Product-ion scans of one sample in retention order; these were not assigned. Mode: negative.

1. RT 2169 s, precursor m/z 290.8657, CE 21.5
# TOP
258.8757
# MID
70.0567 70.0611 164.8880
# LOW
258.8474 258.9041 290.8654

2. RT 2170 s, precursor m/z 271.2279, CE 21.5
# TOP
112.9842 271.2278
# MID
70.9434
# LOW
59.0121 68.9942

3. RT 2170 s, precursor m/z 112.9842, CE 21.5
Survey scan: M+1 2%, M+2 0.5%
# TOP
68.9942
# MID
112.9842

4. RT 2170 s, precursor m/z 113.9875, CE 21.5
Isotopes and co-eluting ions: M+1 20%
# TOP
68.9942 69.9976
# MID
113.9877
# LOW
57.0330 59.0486

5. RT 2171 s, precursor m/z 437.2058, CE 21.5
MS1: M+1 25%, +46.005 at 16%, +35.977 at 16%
# TOP
112.9842
# MID
68.9942

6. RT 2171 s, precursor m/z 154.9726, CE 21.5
# TOP
112.9842
# HIGH
60.9856
# MID
58.9900 68.9942
# LOW
101.0370 111.0803 154.9726

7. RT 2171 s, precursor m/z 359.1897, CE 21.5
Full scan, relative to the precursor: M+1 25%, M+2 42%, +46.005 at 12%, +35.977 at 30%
# TOP
233.1664
# HIGH
112.9843 295.1828
# MID
150.1138 191.9251

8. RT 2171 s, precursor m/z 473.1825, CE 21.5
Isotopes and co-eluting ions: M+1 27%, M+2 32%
# TOP
112.9841
# MID
68.9942 70.9090
# LOW
53.0484 87.1051 94.9540 103.9138 104.9107 435.2872

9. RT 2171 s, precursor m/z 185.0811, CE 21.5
# TOP
140.8987 156.8938
# HIGH
141.0908 185.0811
# MID
97.0644 123.0803 125.0957 141.0540

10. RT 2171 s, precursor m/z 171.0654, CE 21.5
# TOP
112.9842 127.0752
# HIGH
74.9603 76.9560 171.0651
# MID
59.0121 68.9942 102.9553 109.0644 125.0954 127.1114 143.0701

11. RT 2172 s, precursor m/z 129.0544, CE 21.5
# TOP
85.0280
# HIGH
61.9869 71.1044 129.0541
# MID
54.0646 101.0231

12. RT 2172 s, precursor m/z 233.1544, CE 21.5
# TOP
233.1550
# HIGH
138.9987 200.9394 201.9402
# MID
70.8946 112.9842 157.8839 158.8843 159.8923 188.9418
# LOW
99.9251 100.9245 158.8930 158.9307 159.0655 176.9419 200.8656 201.8644

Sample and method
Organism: Solanum lycopersicum
Instrument: Thermo Q Exactive Plus Orbitrap
Study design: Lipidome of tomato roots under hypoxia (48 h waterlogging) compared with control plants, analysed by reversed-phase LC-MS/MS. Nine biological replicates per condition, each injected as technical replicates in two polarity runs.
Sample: extract: isopropanol/chloroform/methanol lipid extraction; treatment: control (no waterlogging); method: C30 reversed phase, negative mode; material: roots; strain: Moneymaker
Data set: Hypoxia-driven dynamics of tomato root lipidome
